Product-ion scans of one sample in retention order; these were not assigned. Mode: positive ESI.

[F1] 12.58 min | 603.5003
M/Z        I(rel)
---------------------
601.4779   1.00
587.5111   0.79
600.4654   0.63
585.4830   0.47
324.2024   0.47
489.3979   0.36
279.2372   0.34
135.1152   0.31
601.4120   0.31
277.2195   0.30

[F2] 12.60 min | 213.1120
M/Z        I(rel)
---------------------
130.0873   1.00
131.0875   0.50
195.0123   0.37
86.0936    0.30
170.1882   0.22
131.0583   0.21
133.1579   0.19

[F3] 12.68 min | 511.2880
M/Z        I(rel)
---------------------
142.9385   1.00
142.9056   0.13
160.9590   0.09
151.1464   0.08
282.2903   0.08
508.4381   0.08
337.2806   0.08
236.2358   0.08
144.9367   0.07
187.1509   0.07

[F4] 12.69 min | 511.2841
M/Z        I(rel)
---------------------
142.9395   1.00
511.2909   0.23
509.4080   0.11
264.2796   0.08
300.3039   0.06
160.9480   0.05
173.0195   0.05
311.2860   0.05
330.1559   0.05
453.2681   0.05

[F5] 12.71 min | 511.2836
M/Z        I(rel)
---------------------
142.9383   1.00
511.2878   0.33
160.9475   0.10
375.1333   0.06
147.0839   0.05
204.0852   0.05
456.3097   0.05
508.4705   0.05
143.9331   0.04
397.8616   0.04

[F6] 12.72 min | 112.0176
M/Z        I(rel)
---------------------
97.0098    1.00
109.0181   0.54
88.0024    0.36
106.0119   0.33
100.0097   0.27
98.0061    0.24
78.9961    0.22
89.0011    0.20
84.9958    0.17
90.0002    0.13

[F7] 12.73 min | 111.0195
M/Z        I(rel)
---------------------
88.0029    1.00
109.0166   0.87
97.0099    0.82
106.0125   0.68
100.0097   0.27
97.9984    0.25
79.9949    0.23
98.9974    0.22
111.0162   0.22
99.9888    0.18

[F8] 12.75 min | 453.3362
M/Z        I(rel)
---------------------
453.3323   1.00
187.0355   0.44
162.0942   0.10
391.3282   0.09
188.0413   0.08
378.0392   0.08
238.9438   0.07
451.2538   0.07
205.0436   0.07
419.2355   0.05

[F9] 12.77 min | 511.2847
M/Z        I(rel)
---------------------
142.9390   1.00
511.2843   0.25
144.9356   0.09
181.9886   0.06
237.2196   0.06
369.0716   0.05
270.2878   0.04
382.8250   0.04
209.0784   0.04
351.3546   0.04

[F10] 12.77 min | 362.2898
M/Z        I(rel)
---------------------
106.0641   1.00
107.0664   0.14
95.0840    0.11
287.1675   0.10
314.1257   0.09
337.0948   0.08
290.1339   0.08
313.9910   0.07
357.3073   0.07
275.1602   0.07

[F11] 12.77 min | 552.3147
M/Z        I(rel)
---------------------
142.9389   1.00
511.2877   0.50
512.2758   0.09
550.6345   0.08
160.9509   0.07
549.4404   0.07
256.2435   0.07
504.4701   0.06
509.3447   0.06
529.3150   0.06

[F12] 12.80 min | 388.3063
M/Z        I(rel)
---------------------
106.0642   1.00
107.0694   0.13
388.3055   0.10
368.7307   0.03
327.8086   0.03
355.7164   0.02
277.2095   0.02
83.0880    0.02
329.1411   0.02
369.0991   0.02

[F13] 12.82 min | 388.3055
M/Z        I(rel)
---------------------
106.0654   1.00
388.3018   0.15
346.2447   0.08
330.3036   0.06
386.2828   0.06
107.0666   0.05
317.6907   0.05
249.1243   0.05
354.3221   0.04
201.0122   0.04

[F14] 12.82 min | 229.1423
M/Z        I(rel)
---------------------
229.1436   1.00
188.9766   0.10
97.0580    0.10
130.0863   0.08
175.1120   0.08
117.9569   0.07
119.9754   0.07
145.9596   0.07
145.0749   0.06
83.0443    0.06

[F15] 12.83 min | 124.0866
M/Z        I(rel)
---------------------
124.0869   1.00
83.0586    0.01

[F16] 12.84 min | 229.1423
M/Z        I(rel)
---------------------
229.1405   1.00
145.9540   0.16
184.8858   0.10
142.9942   0.10
189.1148   0.10
163.9641   0.09
181.9777   0.08
186.9810   0.08
148.0834   0.07
211.1278   0.04

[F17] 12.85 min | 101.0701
M/Z        I(rel)
---------------------
101.0701   1.00
98.0048    0.06

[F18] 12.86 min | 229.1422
M/Z        I(rel)
---------------------
229.1429   1.00
119.9714   0.07
189.1139   0.07
188.0755   0.05
200.1020   0.05
215.0578   0.05
211.0495   0.04

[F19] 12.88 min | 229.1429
M/Z        I(rel)
---------------------
229.1419   1.00
145.9564   0.18
227.2262   0.09
219.1007   0.08
143.0120   0.07
165.9553   0.07
163.9708   0.06
170.0710   0.06
119.9771   0.06
186.9822   0.05

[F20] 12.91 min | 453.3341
M/Z        I(rel)
---------------------
453.3347   1.00
187.0369   0.59
188.0422   0.02
451.2211   0.02

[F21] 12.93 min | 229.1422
M/Z        I(rel)
---------------------
229.1403   1.00
163.9667   0.11
144.9661   0.10
147.9537   0.09
145.9478   0.07
189.1046   0.07
128.9767   0.07
186.9787   0.05
211.1028   0.05
211.1207   0.05

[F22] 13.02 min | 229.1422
M/Z        I(rel)
---------------------
229.1422   1.00
163.9608   0.12
147.0869   0.10
148.0832   0.10
184.0282   0.10
188.9819   0.09
146.0745   0.07
149.0677   0.06
188.1056   0.06
119.9696   0.05

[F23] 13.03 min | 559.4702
M/Z        I(rel)
---------------------
559.4698   1.00
557.4554   0.16
235.1298   0.09
545.4847   0.08
445.4062   0.08
556.5291   0.08
557.5361   0.08
543.4868   0.06
463.4237   0.06
527.4814   0.06

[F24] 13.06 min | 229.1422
M/Z        I(rel)
---------------------
229.1400   1.00
163.9661   0.09
162.9928   0.08
165.9627   0.06
181.9810   0.06
182.9746   0.05
129.9737   0.04

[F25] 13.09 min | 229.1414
M/Z        I(rel)
---------------------
229.1422   1.00
145.9539   0.16
184.8958   0.09
186.9919   0.08
165.9630   0.08
212.9435   0.08
149.0681   0.07
172.1266   0.05
148.1008   0.05
163.9631   0.04

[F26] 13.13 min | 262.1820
M/Z        I(rel)
---------------------
262.1846   1.00
119.0824   0.28
131.0851   0.20
174.1025   0.20
206.0896   0.19
260.1582   0.19
246.1730   0.18
240.8832   0.16
233.8982   0.15
231.1118   0.13

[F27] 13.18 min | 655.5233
M/Z        I(rel)
---------------------
653.5117   1.00
655.5171   0.63
308.2592   0.25
637.5081   0.23
652.5083   0.23
251.2361   0.22
326.2714   0.11
413.2904   0.10
163.0714   0.07
355.2665   0.07

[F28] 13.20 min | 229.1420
M/Z        I(rel)
---------------------
229.1445   1.00
149.0734   0.29
119.9759   0.17
145.9583   0.12
145.9392   0.11
163.9666   0.10
189.0962   0.09
181.9731   0.08
172.0848   0.07
186.9681   0.07

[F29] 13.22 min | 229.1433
M/Z        I(rel)
---------------------
229.1428   1.00
145.9602   0.21
119.9736   0.14
200.0896   0.08
163.9660   0.08
185.9904   0.06
186.9859   0.05
190.1148   0.05
201.1398   0.05
149.0717   0.04

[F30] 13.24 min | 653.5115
M/Z        I(rel)
---------------------
653.5131   1.00
651.4943   0.20
650.4843   0.11
413.3048   0.10
637.5143   0.09
651.5621   0.08
395.2997   0.07
308.2564   0.07
605.5300   0.07
264.8441   0.06

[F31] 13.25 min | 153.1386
M/Z        I(rel)
---------------------
153.1364   1.00
108.0789   0.07
111.0923   0.07
123.0872   0.07
135.9687   0.05

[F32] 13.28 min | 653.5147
M/Z        I(rel)
---------------------
653.5147   1.00
651.4971   0.11
308.2628   0.07
81.0683    0.04
650.5922   0.04
637.5174   0.03
545.5053   0.03
169.0466   0.03
207.1046   0.03
209.1588   0.03

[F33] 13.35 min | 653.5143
M/Z        I(rel)
---------------------
653.5107   1.00
651.5037   0.23
346.2502   0.09
527.5016   0.09
588.4302   0.06
584.4797   0.06
133.0845   0.06
319.2219   0.05
180.1187   0.05
650.4719   0.05

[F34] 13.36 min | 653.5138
M/Z        I(rel)
---------------------
653.5157   1.00
651.4951   0.30
584.4831   0.13
346.2520   0.12
342.2118   0.06
358.2581   0.06
228.8144   0.06
331.2794   0.06
296.8642   0.05
637.4343   0.05

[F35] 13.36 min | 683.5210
M/Z        I(rel)
---------------------
683.5253   1.00
681.5201   0.27
680.4943   0.12
116.0781   0.05
679.5267   0.05
252.1853   0.04
680.5817   0.04
629.4628   0.04
565.5278   0.04
680.4346   0.04

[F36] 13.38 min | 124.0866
M/Z        I(rel)
---------------------
124.0862   1.00
83.0593    0.03

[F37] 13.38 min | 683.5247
M/Z        I(rel)
---------------------
683.5289   1.00
681.5029   0.31
680.5051   0.18
237.2596   0.07
663.5279   0.06
681.6245   0.06
525.5123   0.05
118.0821   0.05
621.0273   0.05
664.6519   0.05

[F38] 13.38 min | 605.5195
M/Z        I(rel)
---------------------
603.4920   1.00
603.4492   0.88
603.4089   0.80
602.4975   0.76
571.5125   0.48
83.0849    0.46
589.5385   0.41
585.4869   0.39
209.1475   0.37
321.2870   0.34

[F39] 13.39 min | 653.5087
M/Z        I(rel)
---------------------
653.5109   1.00
651.4968   0.22
650.4838   0.09
650.5758   0.06
344.2326   0.05
324.2131   0.05
588.4435   0.05
309.2788   0.04
583.4700   0.04
118.9347   0.04

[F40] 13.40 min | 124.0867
M/Z        I(rel)
---------------------
124.0866   1.00
83.0586    0.03

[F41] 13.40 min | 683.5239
M/Z        I(rel)
---------------------
683.5219   1.00
680.4912   0.24
681.4974   0.15
681.5425   0.14
681.8067   0.08
681.0145   0.07
667.5589   0.06
267.1307   0.05
397.1982   0.05
400.0321   0.05

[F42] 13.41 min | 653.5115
M/Z        I(rel)
---------------------
653.5101   1.00
651.4970   0.32
498.3480   0.07
584.4885   0.06
587.4304   0.06
346.2477   0.05
217.1972   0.04
585.5214   0.04
285.2440   0.04
650.5206   0.04

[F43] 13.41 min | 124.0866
M/Z        I(rel)
---------------------
124.0870   1.00
123.0916   0.13
124.0386   0.11
123.9636   0.03
124.0164   0.01
122.9604   0.01

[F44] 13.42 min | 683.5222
M/Z        I(rel)
---------------------
683.5237   1.00
681.5069   0.18
680.5008   0.12
680.5616   0.05
649.4612   0.04
239.1818   0.04
89.0567    0.04
149.1299   0.04
513.2781   0.04
647.4786   0.04

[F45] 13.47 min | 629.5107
M/Z        I(rel)
---------------------
629.5121   1.00
627.4996   0.81
613.5219   0.07
626.4825   0.04
627.4230   0.04
445.1188   0.03
325.2239   0.03
307.2555   0.03
612.5027   0.03
626.3950   0.02

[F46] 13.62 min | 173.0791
M/Z        I(rel)
---------------------
173.0782   1.00
130.0643   0.08
132.0815   0.06
148.0867   0.05

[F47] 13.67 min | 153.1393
M/Z        I(rel)
---------------------
153.1397   1.00
112.0864   0.06

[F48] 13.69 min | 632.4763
M/Z        I(rel)
---------------------
324.2065   1.00
632.4710   0.92
629.5124   0.60
267.1340   0.37
630.5162   0.30
325.2133   0.20
174.0654   0.12
630.4480   0.10
629.4352   0.10
268.1411   0.09

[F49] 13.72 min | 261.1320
M/Z        I(rel)
---------------------
261.1322   1.00
161.0903   0.13
80.9464    0.12
220.9083   0.12
206.1113   0.10
258.7223   0.09
233.9046   0.07

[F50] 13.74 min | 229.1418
M/Z        I(rel)
---------------------
229.1425   1.00
119.9747   0.10
129.9742   0.07
145.9531   0.07
208.9766   0.07
184.8883   0.07
187.9793   0.07
163.9631   0.06
131.9693   0.05
211.1267   0.05

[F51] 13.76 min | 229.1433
M/Z        I(rel)
---------------------
229.1429   1.00
122.0950   0.12
153.1382   0.11
145.9569   0.09
130.0840   0.09
184.8927   0.07
211.1324   0.06
188.1128   0.06
190.0968   0.05
141.9806   0.04

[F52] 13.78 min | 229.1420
M/Z        I(rel)
---------------------
229.1429   1.00
211.1279   0.16
145.9606   0.08
149.0702   0.08
142.9914   0.07
215.0747   0.06
186.9738   0.05
129.9698   0.05
147.0725   0.05
189.1085   0.05

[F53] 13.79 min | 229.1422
M/Z        I(rel)
---------------------
229.1419   1.00
163.9680   0.08
184.8922   0.08
80.9471    0.07
189.1099   0.06
211.1361   0.06
161.9880   0.04
101.9588   0.03
159.9458   0.02

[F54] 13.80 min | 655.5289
M/Z        I(rel)
---------------------
655.5231   1.00
653.5092   0.80
652.4875   0.08
346.2461   0.08
348.2629   0.06
589.4561   0.06
587.4544   0.04
80.0219    0.04
653.2452   0.03
586.4306   0.03

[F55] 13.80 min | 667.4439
M/Z        I(rel)
---------------------
631.4647   1.00
665.5270   0.64
632.4680   0.42
324.2051   0.15
633.4775   0.15
80.9470    0.11
280.2629   0.08
573.5236   0.08
609.4808   0.07
664.4022   0.06

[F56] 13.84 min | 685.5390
M/Z        I(rel)
---------------------
685.5356   1.00
683.5193   0.15
560.4997   0.09
101.0678   0.08
270.0907   0.07
631.4626   0.06
632.4684   0.05
682.4998   0.05
682.3987   0.04
682.2081   0.04

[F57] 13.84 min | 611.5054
M/Z        I(rel)
---------------------
611.4985   1.00
609.4815   0.70
608.4193   0.42
609.4232   0.25
370.2392   0.15
608.4805   0.14
609.3323   0.13
245.1567   0.08
149.1240   0.06
261.2129   0.06

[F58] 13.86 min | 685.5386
M/Z        I(rel)
---------------------
685.5356   1.00
101.0697   0.11
683.5070   0.11
682.5527   0.06
632.4557   0.05
545.4040   0.04
631.4683   0.03
560.5074   0.03
232.1102   0.03
558.2681   0.03

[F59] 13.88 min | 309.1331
M/Z        I(rel)
---------------------
309.1293   1.00
307.2675   0.37
169.1277   0.20
158.1254   0.15
205.1527   0.14
147.1206   0.13
307.1171   0.13
229.1212   0.12
80.9461    0.11
145.1053   0.10

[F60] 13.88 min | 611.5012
M/Z        I(rel)
---------------------
611.5018   1.00
609.4866   0.51
608.4859   0.14
608.4180   0.11
263.1628   0.10
511.4223   0.08
609.4252   0.07
109.1025   0.07
527.4946   0.05
608.7570   0.05

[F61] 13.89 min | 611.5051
M/Z        I(rel)
---------------------
611.5003   1.00
609.4798   0.70
608.4276   0.11
609.3634   0.07
496.9365   0.06
608.4739   0.06
263.1546   0.04
283.2755   0.04
523.0733   0.04
545.4456   0.04

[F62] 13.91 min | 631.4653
M/Z        I(rel)
---------------------
631.4675   1.00
560.5006   0.34
324.2057   0.30
629.5140   0.21
267.1342   0.17
629.4459   0.11
628.7427   0.09
561.5071   0.07
628.4957   0.07
563.4479   0.06

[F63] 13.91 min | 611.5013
M/Z        I(rel)
---------------------
611.5009   1.00
609.4831   0.43
608.4684   0.14
609.4148   0.09
609.3412   0.08
135.1194   0.05
217.0777   0.05
608.3812   0.05
330.2671   0.05
370.2277   0.05

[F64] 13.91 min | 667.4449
M/Z        I(rel)
---------------------
631.4665   1.00
632.4670   0.66
665.5347   0.38
629.4532   0.16
101.0692   0.13
631.4147   0.12
324.2090   0.11
664.4215   0.11
664.5686   0.10
633.4664   0.09

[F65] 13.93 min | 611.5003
M/Z        I(rel)
---------------------
611.5015   1.00
609.4833   0.65
608.4706   0.17
370.2385   0.09
609.3330   0.07
226.9555   0.07
210.9944   0.06
401.3464   0.06
575.5212   0.06
164.9289   0.06

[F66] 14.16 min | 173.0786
M/Z        I(rel)
---------------------
173.0784   1.00
130.0596   0.20
104.9912   0.09
131.0821   0.09
116.9656   0.07

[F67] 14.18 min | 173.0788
M/Z        I(rel)
---------------------
173.0789   1.00
158.9737   0.07
106.9509   0.03

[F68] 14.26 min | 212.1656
M/Z        I(rel)
---------------------
212.1619   1.00
119.0041   0.52
90.9670    0.48
153.0993   0.42
198.1205   0.42

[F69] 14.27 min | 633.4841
M/Z        I(rel)
---------------------
633.4829   1.00
631.4575   0.28
565.4568   0.23
631.5375   0.18
630.5162   0.10
562.5172   0.09
566.4675   0.07
174.0634   0.05
259.1132   0.05
187.0115   0.04

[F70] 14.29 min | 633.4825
M/Z        I(rel)
---------------------
633.4824   1.00
631.4631   0.27
631.5317   0.18
565.4536   0.16
630.5120   0.11
226.9545   0.09
563.4396   0.09
587.4204   0.08
615.5159   0.07
325.1904   0.06

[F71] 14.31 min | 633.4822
M/Z        I(rel)
---------------------
633.4835   1.00
631.4578   0.17
565.4541   0.15
631.5297   0.09
631.4061   0.06
566.4571   0.05
630.4644   0.05
630.5123   0.04
562.5241   0.04
565.3796   0.04

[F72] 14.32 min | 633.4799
M/Z        I(rel)
---------------------
633.4814   1.00
631.4748   0.24
631.5245   0.19
565.4616   0.16
267.1373   0.10
630.5228   0.09
566.4456   0.07
326.2332   0.05
563.4474   0.05
546.7371   0.05

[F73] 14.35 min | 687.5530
M/Z        I(rel)
---------------------
687.5563   1.00
685.5402   0.11
633.4835   0.05
223.1331   0.04
685.4415   0.04
165.1013   0.03
326.2115   0.03
487.4191   0.03
368.2424   0.03
101.0686   0.03

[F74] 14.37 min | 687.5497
M/Z        I(rel)
---------------------
687.5488   1.00
685.5281   0.14
633.4776   0.09
684.5548   0.08
565.4574   0.07
617.4963   0.07
685.4490   0.06
684.4898   0.05
685.6149   0.05
237.0387   0.04

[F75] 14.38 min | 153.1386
M/Z        I(rel)
---------------------
153.1387   1.00
100.0556   0.05

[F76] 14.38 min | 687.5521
M/Z        I(rel)
---------------------
687.5535   1.00
685.5391   0.12
684.5732   0.05
685.4466   0.05
223.1324   0.05
685.7036   0.04
565.4634   0.04
551.0377   0.04
633.4660   0.04
634.4789   0.03

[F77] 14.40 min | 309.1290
M/Z        I(rel)
---------------------
309.1290   1.00
265.1461   0.16
240.0641   0.12
227.0725   0.11
262.2234   0.09
288.1161   0.09
256.1197   0.08
201.1237   0.07
307.1564   0.05

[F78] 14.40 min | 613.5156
M/Z        I(rel)
---------------------
613.5160   1.00
611.4954   0.23
223.1324   0.09
611.3942   0.07
611.4418   0.06
610.4855   0.05
216.9244   0.04
175.1395   0.03
275.2738   0.03
101.0670   0.03

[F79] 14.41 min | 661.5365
M/Z        I(rel)
---------------------
661.5385   1.00
591.4721   0.45
658.5458   0.36
659.5068   0.30
592.4821   0.28
659.4531   0.21
263.1629   0.11
324.2174   0.07
352.2253   0.07
659.5704   0.06

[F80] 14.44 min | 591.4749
M/Z        I(rel)
---------------------
591.4688   1.00
589.5188   0.45
588.5007   0.33
589.5778   0.11
589.3989   0.09
589.2964   0.08
221.1464   0.08
240.2753   0.07
588.3089   0.07
271.2494   0.06

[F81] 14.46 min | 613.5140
M/Z        I(rel)
---------------------
613.5185   1.00
611.5024   0.26
263.1663   0.11
611.8871   0.06
611.4540   0.05
611.4109   0.04
245.2261   0.04
515.2706   0.04
118.9733   0.03
311.1447   0.03

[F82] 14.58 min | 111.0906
M/Z        I(rel)
---------------------
111.0917   1.00
97.0090    0.22
109.0209   0.10
88.0075    0.09
99.0551    0.07
89.0016    0.07
100.0068   0.06

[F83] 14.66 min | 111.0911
M/Z        I(rel)
---------------------
97.0098    1.00
88.0030    0.92
111.0913   0.91
89.0015    0.48
109.0193   0.33
91.0087    0.31
101.0071   0.27
106.0145   0.24
100.0114   0.16
98.0033    0.15

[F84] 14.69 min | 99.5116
M/Z        I(rel)
---------------------
97.0090    1.00
88.0037    0.67
89.0018    0.26
78.9974    0.19
87.0046    0.18
77.9899    0.14
74.9359    0.06
82.0618    0.06
97.9943    0.06
91.9446    0.05

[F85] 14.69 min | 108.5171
M/Z        I(rel)
---------------------
87.0042    1.00
98.0124    0.87
77.9983    0.79
99.0141    0.31
97.9446    0.28
89.0118    0.23
107.0107   0.23
87.0659    0.19

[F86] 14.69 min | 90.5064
M/Z        I(rel)
---------------------
88.0032    1.00
87.0028    0.83
79.9960    0.19
78.9982    0.18
77.9980    0.11
82.9963    0.10
89.0000    0.10
79.1039    0.03

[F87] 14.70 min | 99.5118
M/Z        I(rel)
---------------------
97.0089    1.00
88.0041    0.52
87.0043    0.29
78.9972    0.15
89.0007    0.10
77.9995    0.07
79.9954    0.07
90.9479    0.06
96.0091    0.06
84.9958    0.05

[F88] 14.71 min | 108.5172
M/Z        I(rel)
---------------------
87.0040    1.00
98.0123    0.87
96.0093    0.44
97.0097    0.27
77.9989    0.22
88.0037    0.19
95.0306    0.16
82.9961    0.16
99.9463    0.14
98.9489    0.12

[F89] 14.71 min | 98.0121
M/Z        I(rel)
---------------------
87.0028    1.00
88.0023    0.78
98.0111    0.65
96.0072    0.32
88.0314    0.23
77.9982    0.22
78.9963    0.11

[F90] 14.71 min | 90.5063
M/Z        I(rel)
---------------------
87.0036    1.00
88.0038    0.82
77.9976    0.23
78.9982    0.19
82.9964    0.11
88.0222    0.11
83.9957    0.08
88.9986    0.08
84.9451    0.04
87.0424    0.04

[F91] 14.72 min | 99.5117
M/Z        I(rel)
---------------------
97.0088    1.00
88.0035    0.98
98.0056    0.77
87.0030    0.66
96.0089    0.45
78.9985    0.20
77.9961    0.17
90.0752    0.10
88.9986    0.09
74.9369    0.09

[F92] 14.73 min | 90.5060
M/Z        I(rel)
---------------------
87.0031    1.00
88.0030    0.47
77.9968    0.34
88.0214    0.08
78.9970    0.07
83.9963    0.06
79.0153    0.05
88.9983    0.05
84.9935    0.05

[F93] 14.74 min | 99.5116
M/Z        I(rel)
---------------------
87.0025    1.00
97.0090    0.84
88.0031    0.66
96.0087    0.34
88.1071    0.09
90.9471    0.09
92.9463    0.08
83.9921    0.08
89.0018    0.07
82.9943    0.07

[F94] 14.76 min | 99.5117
M/Z        I(rel)
---------------------
87.0022    1.00
97.0079    0.60
88.0031    0.51
98.0059    0.46
96.0066    0.33
78.9977    0.20
77.9991    0.19
88.0224    0.18
97.0267    0.15
79.0175    0.07

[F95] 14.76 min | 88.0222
M/Z        I(rel)
---------------------
77.9996    1.00

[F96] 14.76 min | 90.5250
M/Z        I(rel)
---------------------
87.0028    1.00
88.0026    0.21
77.9969    0.16
88.0216    0.08
89.0017    0.05
79.0161    0.05
78.9958    0.03
79.9938    0.03
86.9759    0.03

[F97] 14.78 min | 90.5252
M/Z        I(rel)
---------------------
87.0032    1.00
88.0032    0.13
88.0231    0.11
77.9976    0.08
79.0160    0.07
82.9993    0.03
89.0251    0.02
83.9961    0.02
82.0109    0.02

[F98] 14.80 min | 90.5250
M/Z        I(rel)
---------------------
87.0031    1.00
88.0033    0.13
77.9966    0.13
88.0215    0.09
79.0164    0.05

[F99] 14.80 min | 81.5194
M/Z        I(rel)
---------------------
79.0168    1.00
76.5141    0.34
79.5182    0.04
79.6484    0.03

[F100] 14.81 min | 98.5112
M/Z        I(rel)
---------------------
96.0085    1.00
87.0033    0.88
88.0029    0.51
97.0085    0.41
77.9956    0.35
77.0014    0.18
86.0022    0.17
89.0023    0.16
96.9912    0.16
90.9464    0.13

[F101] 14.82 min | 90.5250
M/Z        I(rel)
---------------------
87.0031    1.00
88.0032    0.14
77.9973    0.13
88.0224    0.11
82.9934    0.02
78.9979    0.02

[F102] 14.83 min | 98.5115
M/Z        I(rel)
---------------------
96.0088    1.00
87.0033    0.94
97.0066    0.30
90.9468    0.24
88.0055    0.24
76.9995    0.14
88.9653    0.12
74.9522    0.10
86.0055    0.10
89.0048    0.08

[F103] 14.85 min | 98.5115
M/Z        I(rel)
---------------------
87.0033    1.00
96.0086    0.39
77.9985    0.12
89.0099    0.07
86.0052    0.04
76.9957    0.04
97.0069    0.04
95.0089    0.03

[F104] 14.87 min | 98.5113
M/Z        I(rel)
---------------------
87.0031    1.00
96.0094    0.46
77.9987    0.41
86.0073    0.14
88.0043    0.09
90.9490    0.09
90.0101    0.06
74.9389    0.06
97.0062    0.04
84.0136    0.04

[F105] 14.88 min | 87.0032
M/Z        I(rel)
---------------------
84.0122    1.00
81.9983    0.48
75.0095    0.40
87.0027    0.38
76.9985    0.27
82.9794    0.18
85.0113    0.16

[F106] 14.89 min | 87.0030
M/Z        I(rel)
---------------------
84.0133    1.00
87.0029    0.73
76.9978    0.36
81.9965    0.35
75.0076    0.32
82.9953    0.28

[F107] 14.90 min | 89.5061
M/Z        I(rel)
---------------------
87.0029    1.00
77.9970    0.18
86.0060    0.06
82.9956    0.04

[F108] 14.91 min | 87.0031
M/Z        I(rel)
---------------------
76.9989    1.00
84.0150    0.47
75.0095    0.37
87.0002    0.24

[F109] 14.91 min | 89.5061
M/Z        I(rel)
---------------------
87.0033    1.00
77.9979    0.24
86.0049    0.11

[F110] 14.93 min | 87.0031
M/Z        I(rel)
---------------------
84.0143    1.00
87.0035    0.58
78.0149    0.28
85.0044    0.27
76.9978    0.25

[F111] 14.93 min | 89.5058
M/Z        I(rel)
---------------------
87.0032    1.00
86.0054    0.18
77.9970    0.16
77.0007    0.03
88.0027    0.02
82.9966    0.02

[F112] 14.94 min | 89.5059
M/Z        I(rel)
---------------------
87.0030    1.00
86.0053    0.14
77.9974    0.14
82.9955    0.07

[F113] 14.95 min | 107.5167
M/Z        I(rel)
---------------------
86.0047    1.00
95.0114    0.41
93.0196    0.36
87.0055    0.31
100.9920   0.14
84.0138    0.13
83.0477    0.09
88.9505    0.09

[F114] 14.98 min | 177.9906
M/Z        I(rel)
---------------------
131.0030   1.00
149.0142   0.95
95.9723    0.38
111.9676   0.27
167.0261   0.27
134.9592   0.26
84.9596    0.19
112.9859   0.17
119.0488   0.16
135.9271   0.13

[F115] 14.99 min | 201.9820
M/Z        I(rel)
---------------------
118.9428   1.00
177.9577   0.56
114.9711   0.36
136.9539   0.34
159.9477   0.31
195.9680   0.31
128.9451   0.29
158.9615   0.25
144.9230   0.24
131.9746   0.22

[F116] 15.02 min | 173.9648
M/Z        I(rel)
---------------------
90.9462    1.00
131.9500   0.48
149.9592   0.41
150.0148   0.30
113.9618   0.29
130.9712   0.26
155.9734   0.24
84.9601    0.22
89.9430    0.21
133.9276   0.21

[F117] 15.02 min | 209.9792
M/Z        I(rel)
---------------------
84.9579    1.00
168.9244   0.23
143.9939   0.15
186.9322   0.13
83.0831    0.12
198.9429   0.12
185.0493   0.12
184.1205   0.11
194.9209   0.11
119.9656   0.11

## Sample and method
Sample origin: Mus musculus
Instrument: maXis
Preparation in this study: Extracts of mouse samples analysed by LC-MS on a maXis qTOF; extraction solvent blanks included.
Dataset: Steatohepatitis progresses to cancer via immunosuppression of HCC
